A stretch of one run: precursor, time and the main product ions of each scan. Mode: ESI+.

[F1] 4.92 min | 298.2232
159.0688 999
172.0781 400
173.0830 114
184.0770 616
185.0822 171
186.0951 103
198.0955 75
199.1012 110
210.0905 90
296.1994 223

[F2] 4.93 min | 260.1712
120.0436 122
146.0626 68
147.0739 71
162.0579 85
175.0629 999
176.0686 131
186.0535 99
188.0712 301
189.0688 102
258.1557 173

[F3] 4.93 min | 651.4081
85.0316 76
129.0545 69
135.1166 209
153.1275 841
154.1329 122
171.0617 60
171.1391 999
189.1491 98
239.0915 58
293.1214 65

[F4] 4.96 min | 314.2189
146.0605 221
159.0679 228
160.0734 108
172.0755 171
174.0551 106
175.0630 462
188.0709 242
189.0813 86
312.2321 521
314.2145 999

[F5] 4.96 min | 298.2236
159.0694 999
168.0806 136
172.0773 503
173.0826 119
184.0765 906
185.0818 473
186.0909 188
210.0929 187
211.0979 141
296.2029 252

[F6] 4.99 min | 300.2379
159.0685 572
160.0730 112
168.0765 45
172.0771 356
173.0833 51
184.0769 380
185.0837 170
186.0902 87
198.0923 67
298.2178 999

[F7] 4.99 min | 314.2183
146.0636 66
159.0687 173
172.0798 72
174.0562 114
175.0667 252
176.0683 123
188.0728 146
198.0931 58
312.2327 303
314.2145 999

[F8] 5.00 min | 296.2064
158.0634 68
159.0700 520
160.0790 118
168.0836 172
172.0778 401
183.0690 74
184.0778 999
185.0826 424
186.0909 187
198.0903 231

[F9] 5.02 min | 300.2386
159.0691 650
160.0734 135
168.0822 45
172.0769 530
173.0818 100
184.0770 469
185.0845 310
186.0910 110
198.0927 71
298.2180 999

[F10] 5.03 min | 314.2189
146.0622 178
159.0695 415
172.0771 252
174.0583 140
175.0635 622
176.0689 125
188.0719 368
198.0935 80
202.0862 118
312.2315 999

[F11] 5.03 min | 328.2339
81.0713 112
159.0698 166
160.0738 196
172.0754 719
175.0637 121
183.0687 94
186.0961 166
198.0886 97
326.2486 999
328.2357 142

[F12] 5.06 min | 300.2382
159.0696 266
160.0770 48
168.0818 36
172.0771 157
173.0859 31
184.0771 171
185.0820 126
186.0873 53
298.2182 457
300.2341 999

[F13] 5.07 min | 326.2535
159.0735 215
160.0766 258
172.0758 999
173.0834 141
174.0834 110
184.0740 337
185.0798 170
198.0926 186
199.0993 206
324.2349 433

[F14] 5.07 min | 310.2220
158.0610 126
159.0700 999
160.0731 211
172.0784 388
184.0760 340
185.0872 205
198.0913 124
210.0887 135
214.1243 151
310.2201 425

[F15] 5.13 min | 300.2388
159.0688 509
160.0739 74
168.0799 64
172.0770 301
173.0831 48
184.0767 326
185.0825 201
186.0900 65
198.0936 36
298.2165 999

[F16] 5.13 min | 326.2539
159.0670 321
160.0748 156
172.0760 999
173.0844 123
183.0676 86
184.0790 222
186.0884 157
198.0897 217
200.1038 80
324.2353 456

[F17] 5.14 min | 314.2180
146.0603 393
159.0672 724
162.0596 293
174.0535 138
175.0647 999
176.0700 145
184.0739 173
186.0586 155
188.0696 436
198.0917 127

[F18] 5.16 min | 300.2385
130.0702 61
159.0684 966
160.0739 191
168.0803 60
172.0770 999
173.0830 161
184.0779 236
185.0836 218
186.0909 188
298.2190 706

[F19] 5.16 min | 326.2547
159.0690 123
160.0733 25
172.0769 312
173.0839 69
184.0748 46
186.0968 19
198.0926 39
200.1050 25
324.2349 94
326.2507 999

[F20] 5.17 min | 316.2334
146.0617 124
147.0673 58
159.0701 648
162.0549 229
174.0579 65
175.0630 485
186.0819 55
188.0705 312
189.0863 56
314.2115 999

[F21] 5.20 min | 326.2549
159.0700 356
160.0742 62
172.0770 999
173.0817 208
184.0797 63
185.0820 71
186.0923 128
198.0939 116
200.1052 44
324.2344 262

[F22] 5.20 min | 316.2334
159.0684 337
172.0798 124
174.0495 111
175.0627 493
176.0737 104
186.0897 136
188.0724 303
189.0797 91
202.1100 93
314.2135 999

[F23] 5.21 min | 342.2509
158.0711 221
159.0693 999
172.0788 575
175.0640 373
176.0720 193
198.0922 216
200.1073 336
324.2338 598
325.2306 281
340.2323 285

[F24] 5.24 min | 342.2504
159.0696 999
172.0777 699
175.0663 294
184.0773 347
188.0672 300
198.0922 358
199.1038 305
202.0827 447
324.2270 668
325.2411 373

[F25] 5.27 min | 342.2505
158.0609 495
159.0704 999
162.0596 207
172.0805 556
188.0735 231
196.0850 203
198.0926 264
202.0832 215
214.1238 284
228.1334 223

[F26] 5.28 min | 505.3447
95.0857 57
97.0669 78
107.0854 45
109.1015 45
111.1139 47
135.1194 392
136.1226 62
153.1302 999
154.1313 99
171.1385 476

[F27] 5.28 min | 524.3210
85.0338 189
153.1280 261
169.0441 129
171.1375 335
211.1332 612
245.0378 107
245.1118 121
357.1895 779
381.2646 999
382.2747 230

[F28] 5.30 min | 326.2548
159.0687 109
160.0748 22
172.0773 206
173.0820 78
184.0790 31
185.0842 20
186.0927 35
198.0936 34
324.2342 69
326.2504 999

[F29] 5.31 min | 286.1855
104.0518 116
160.0319 129
175.0655 590
186.0577 999
187.0728 122
188.0753 139
198.0929 168
202.0916 155
216.1088 116
268.1859 122

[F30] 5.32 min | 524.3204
102.0912 186
153.1299 424
171.1317 290
211.1315 792
236.1058 181
269.1020 197
357.1905 921
374.1736 181
381.2670 999
433.2486 181

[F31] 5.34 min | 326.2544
159.0685 267
160.0741 89
172.0771 999
173.0837 229
184.0765 104
186.0901 168
198.0936 66
199.0905 58
212.1111 53
324.2362 260

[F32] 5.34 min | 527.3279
153.1224 103
169.0370 71
211.1339 293
212.1299 71
234.1804 79
301.1396 66
357.1927 266
358.1881 162
381.2597 445
527.3220 999

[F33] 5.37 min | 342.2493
158.0627 297
159.0679 999
160.0791 218
172.0797 662
175.0598 404
186.1010 333
199.1029 346
200.1128 426
324.2291 262
340.2626 311

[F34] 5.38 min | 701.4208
211.1347 216
229.0688 189
275.0740 236
283.1130 196
313.1588 230
315.1084 999
409.2936 851
503.2251 196
532.2830 230
555.3561 520

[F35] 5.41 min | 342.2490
159.0686 237
172.0755 327
175.0674 174
183.0727 65
186.0951 75
188.0678 197
198.0927 95
324.2325 84
340.2594 92
342.2461 999

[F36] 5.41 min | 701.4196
211.1328 164
239.1615 78
315.1067 480
316.1181 78
333.1117 108
409.2913 547
410.2968 188
503.2433 155
555.3449 130
701.4105 999

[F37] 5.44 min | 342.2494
159.0687 984
160.0737 305
162.0579 497
172.0789 999
175.0619 895
186.0915 625
188.0710 408
244.1260 325
324.2336 349
340.2598 654

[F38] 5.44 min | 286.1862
147.0704 233
162.0498 110
175.0607 875
176.0666 141
186.0571 999
187.0546 154
188.0733 697
189.1155 113
196.0753 106
201.0738 206

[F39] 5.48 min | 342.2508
147.0627 275
159.0657 335
172.0766 359
175.0637 203
188.0718 616
189.0794 323
209.1101 245
230.1201 215
324.2342 263
340.2637 999

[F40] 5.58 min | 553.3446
83.0459 98
136.1211 77
169.0448 73
187.0500 93
211.1326 720
357.1878 999
405.0394 89
407.2791 463
408.2790 157
409.3009 100

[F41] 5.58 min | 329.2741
95.0866 159
107.0899 168
159.0681 999
160.0732 168
172.0748 572
184.0738 236
228.1329 209
236.1050 173
326.2492 427
327.2498 191

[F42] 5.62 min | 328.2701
85.0323 60
124.9959 82
159.0697 999
160.0753 67
172.0755 462
173.0825 191
184.0723 102
186.0922 62
213.1295 62
326.2461 588

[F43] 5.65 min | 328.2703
128.1150 89
146.0599 120
159.0673 999
160.0745 132
172.0802 713
173.0790 325
184.0806 168
186.0815 116
242.1593 221
326.2474 592

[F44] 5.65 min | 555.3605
211.1275 464
239.1594 575
240.1673 294
357.1853 353
383.1968 287
385.2170 575
407.2745 274
409.2914 999
410.2946 751
553.3452 431

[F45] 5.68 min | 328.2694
145.0530 20
159.0727 150
160.0733 24
172.0766 151
173.0897 20
184.0841 20
214.1177 16
242.1475 18
326.2521 153
328.2657 999

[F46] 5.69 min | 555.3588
169.0468 102
187.0578 122
211.1298 184
214.1550 97
239.1666 114
357.1903 186
358.1801 94
409.2921 539
410.3049 159
555.3523 999

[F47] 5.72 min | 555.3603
211.1302 363
239.1721 228
357.1876 651
359.1954 133
386.2128 93
409.2935 532
410.2962 434
536.3477 82
553.3486 104
555.3527 999

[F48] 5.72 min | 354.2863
132.0843 93
159.0701 813
160.0687 93
172.0780 999
173.0844 145
174.0931 95
186.0924 531
192.0716 106
228.1430 126
352.2649 106

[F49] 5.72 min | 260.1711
146.0601 138
147.0632 128
148.0718 187
159.0703 86
175.0653 999
176.0693 353
186.0511 86
189.0790 93
200.0677 69
202.0831 83

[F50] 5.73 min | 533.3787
107.0857 116
121.1008 203
135.1148 328
153.1291 999
163.1504 649
171.1367 305
181.1606 751
182.1657 120
199.1722 274
531.3735 111

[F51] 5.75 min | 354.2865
159.0679 339
160.0742 131
172.0779 999
173.0849 185
174.0811 74
185.0955 99
186.0910 203
199.1037 83
214.1223 140
352.2564 109

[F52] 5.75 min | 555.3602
169.0418 196
187.0604 241
211.1303 758
239.1596 600
313.1007 348
357.1898 466
358.1921 354
385.2157 331
409.2884 999
410.3032 219

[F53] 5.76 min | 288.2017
133.0599 168
146.0630 300
172.0745 125
175.0661 464
176.0772 297
183.0720 125
186.0554 640
188.0707 219
198.1156 148
286.1810 999

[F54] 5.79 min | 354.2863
159.0681 347
160.0761 329
172.0777 999
173.0813 570
186.0939 190
198.0914 92
200.1061 161
214.1249 138
244.1844 78
293.3372 81

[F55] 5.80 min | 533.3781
97.0702 176
111.1165 215
135.1214 287
153.1280 779
163.1485 851
164.1517 107
171.1387 622
172.1432 112
181.1602 999
199.1713 521

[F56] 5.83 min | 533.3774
83.0868 138
107.0879 141
109.1047 120
135.1176 343
153.1268 487
163.1508 664
164.1507 123
171.1383 490
181.1619 999
199.1731 481

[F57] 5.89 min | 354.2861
158.0629 109
159.0718 894
172.0761 999
173.0841 174
183.8756 87
186.0944 564
203.8268 78
208.1168 90
214.1221 72
256.1707 174

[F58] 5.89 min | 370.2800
142.1583 100
158.0593 84
159.0664 139
160.0738 81
172.0781 173
175.0615 94
186.0928 189
200.1091 84
214.1177 115
370.2760 999

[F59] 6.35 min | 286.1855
148.0847 85
159.0697 71
175.0633 777
186.0555 478
200.0760 77
201.0735 88
202.0915 85
226.0867 69
240.2359 93
286.1824 999

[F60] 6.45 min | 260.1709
130.0701 80
147.0663 94
172.1082 80
174.9944 50
175.0612 999
176.0690 295
186.0548 107
188.0674 194
258.1734 80

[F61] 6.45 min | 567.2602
121.1006 69
241.1758 69
266.0652 187
286.1765 55
287.1585 69
294.0599 999
295.0648 72
311.2974 83
328.3268 67
530.4734 67

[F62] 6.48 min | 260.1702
147.0681 149
148.0697 34
158.0671 70
175.0626 275
176.0629 92
186.0559 35
188.0687 148
189.0800 40
258.1493 75
260.1662 999

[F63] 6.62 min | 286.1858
120.0861 170
147.0788 182
174.0625 165
175.0629 999
176.0724 165
186.0576 885
188.0738 346
201.0790 159
202.0835 284
284.2973 329

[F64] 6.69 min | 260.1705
130.0703 57
133.0529 76
147.0632 133
160.0445 73
172.0750 69
175.0620 999
176.0680 156
186.0554 170
188.0758 254
199.0413 55

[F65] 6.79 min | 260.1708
130.0705 86
146.0625 144
147.0680 167
159.0706 86
162.0567 119
175.0629 999
176.0638 96
188.0734 304
189.0719 86
190.0881 84

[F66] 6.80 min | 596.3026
177.1283 593
204.9933 936
243.1205 718
269.0394 812
341.2371 780
396.3708 437
404.2076 999
441.2154 656

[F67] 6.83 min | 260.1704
146.0635 232
147.0679 247
159.0706 64
174.0625 68
175.0641 526
176.0690 64
186.0499 83
187.0613 89
189.0795 77
260.1690 999

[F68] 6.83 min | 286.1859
146.0604 289
147.0693 155
158.0594 140
174.0541 231
175.0626 341
176.0673 131
186.0564 469
187.0562 140
188.0708 213
286.1835 999

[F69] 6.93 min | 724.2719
359.0435 79
415.1068 84
627.1683 61
667.1960 213
668.2047 74
683.2312 999
684.2342 361
685.2284 483
686.2349 119
721.3513 64

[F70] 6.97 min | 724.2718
333.0291 78
359.0474 70
400.0771 47
415.1103 63
627.1896 58
667.2053 124
683.2317 999
684.2350 311
685.2321 308
686.2391 59

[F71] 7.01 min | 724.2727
359.0540 101
361.0460 84
399.0840 73
415.1029 99
667.1998 185
668.2108 88
683.2327 999
684.2340 349
685.2310 269
685.4457 74

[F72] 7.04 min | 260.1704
133.0527 96
146.0522 109
147.0682 403
162.0583 102
175.0623 999
176.0655 173
186.0578 326
188.0692 269
200.0634 93
258.1665 118

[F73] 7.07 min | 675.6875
97.0702 86
135.1179 122
142.1216 115
184.1693 141
256.2621 78
268.2657 89
303.3073 188
321.3145 311
338.3427 999
339.3458 175

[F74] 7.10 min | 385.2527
102.0130 441
118.9783 183
126.0319 59
160.9972 917
162.9936 282
273.1242 999
274.1242 159
275.1319 67
383.2884 64
385.2480 236

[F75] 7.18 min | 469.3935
86.0997 82
116.0500 101
172.1191 231
175.1912 70
256.9775 82
273.0374 73
286.0428 70
430.3353 82
467.2571 76
469.3891 999

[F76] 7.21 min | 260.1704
91.0535 70
146.0621 70
147.0663 297
159.0754 89
175.0634 999
176.0666 161
186.0527 197
188.0679 125
189.0709 109
258.1469 107

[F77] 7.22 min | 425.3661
160.0281 93
392.2758 152
407.2848 139
422.2667 105
423.1971 143
423.3216 999
423.8015 55
425.3633 169

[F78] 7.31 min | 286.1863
160.0513 184
174.0524 266
175.0596 643
186.0547 999
187.0645 248
188.0679 436
200.0757 140
202.0850 153
264.8713 216
284.2896 184

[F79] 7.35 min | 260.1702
146.0616 136
147.0697 83
148.0685 89
159.0690 185
174.0524 94
175.0616 999
176.0638 240
185.0772 89
186.0496 94
188.0693 185

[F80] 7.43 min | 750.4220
129.9901 47
191.1625 62
387.2097 74
472.2698 45
693.3476 81
694.3590 66
709.3846 999
710.3835 200
711.3795 177
712.3853 89

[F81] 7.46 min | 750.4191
387.2000 64
523.2294 59
631.4354 66
693.3492 118
695.3408 69
709.3798 999
710.3817 390
711.3750 341
712.3811 135
713.3848 54

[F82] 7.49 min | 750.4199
251.1039 41
317.0370 39
653.3279 81
693.3453 115
694.3402 35
695.3303 42
709.3793 999
710.3801 335
711.3797 405
712.3832 82

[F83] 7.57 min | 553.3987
174.0206 66
262.1117 53
312.1670 68
313.1835 999
314.1789 185
315.1750 152
419.2353 58
550.6299 180
551.3762 61
551.6428 164

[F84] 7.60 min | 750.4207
217.1069 54
266.2032 57
521.2296 47
693.3501 115
694.3591 75
696.3398 54
709.3808 999
710.3896 369
711.3910 262
712.3785 184

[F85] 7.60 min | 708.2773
299.0279 81
415.1140 79
433.1270 77
461.0719 105
651.2097 165
652.2201 121
667.2349 999
668.2382 417
669.2350 424
670.2334 129

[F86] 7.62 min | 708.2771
279.1160 114
299.0289 87
383.0828 161
417.1180 81
651.2107 121
652.2004 77
667.2403 999
668.2444 293
669.2325 410
670.2433 90

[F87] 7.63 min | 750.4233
230.1792 97
333.0568 100
617.5096 92
644.3122 127
693.3511 134
694.3499 119
709.3849 999
710.3868 548
711.3770 424
712.3814 142

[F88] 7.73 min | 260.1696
130.0657 156
146.0624 237
147.0698 137
162.0573 144
175.0617 999
176.0630 318
186.0584 181
188.0705 300
201.0771 131
258.1513 300

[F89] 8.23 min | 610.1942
221.0806 151
266.9984 206
281.0464 154
285.0120 578
299.0644 375
300.0616 154
355.0699 999
356.0658 241
357.0724 224
415.0287 192

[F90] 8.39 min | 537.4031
145.0128 999
308.1443 687

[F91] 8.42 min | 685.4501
385.1422 507
440.2108 865
496.2744 641
497.2721 806
498.2783 581
499.2967 537
551.3278 447
552.3244 999
553.3132 597
668.4091 522

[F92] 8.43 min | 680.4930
383.1343 268
439.2012 644
440.2109 239
495.2656 999
496.2690 250
551.3262 648
552.3302 110
607.3922 644
608.3957 167
663.4454 270

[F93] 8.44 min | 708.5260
383.1432 239
439.1973 388
495.2656 814
496.2642 366
551.3280 999
552.3330 288
607.3948 823
663.4531 272
664.4562 160
665.4556 121

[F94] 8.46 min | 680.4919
383.1470 127
439.2045 398
440.2142 120
495.2666 811
496.2653 308
551.3306 999
552.3328 288
607.3964 575
608.3947 234
663.4537 402

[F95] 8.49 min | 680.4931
383.1388 351
439.2041 601
440.2036 122
495.2663 999
496.2725 352
551.3282 668
552.3364 320
607.3911 606
608.3943 281
663.4482 332

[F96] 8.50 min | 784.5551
122.0988 999
123.0945 160
124.0928 77
127.0711 112
218.1275 118
224.0696 88
266.2130 88
269.2582 104
495.2620 179
551.3293 77

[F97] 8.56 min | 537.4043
189.1494 308
232.9518 308
273.7946 244
369.2102 999
425.8358 202
496.2939 234
525.2882 287

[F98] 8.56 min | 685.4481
440.2126 451
496.2599 999
497.2741 372
507.1008 470
537.3956 392
664.4438 451
664.5917 372
665.4628 843

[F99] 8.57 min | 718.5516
95.0864 195
164.1498 79
183.1666 74
209.1837 68
265.2496 93
266.2538 110
313.2781 71
463.1987 74
577.5212 999
578.5153 388

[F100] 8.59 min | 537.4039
535.3553 999

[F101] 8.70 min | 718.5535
111.0837 116
165.1593 107
239.2296 186
266.2646 149
308.3025 158
339.2870 183
390.6866 113
577.5214 999
578.5195 305
579.5369 125

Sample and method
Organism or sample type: Pseudomonas aeruginosa
Instrument: microTOF LC
Sample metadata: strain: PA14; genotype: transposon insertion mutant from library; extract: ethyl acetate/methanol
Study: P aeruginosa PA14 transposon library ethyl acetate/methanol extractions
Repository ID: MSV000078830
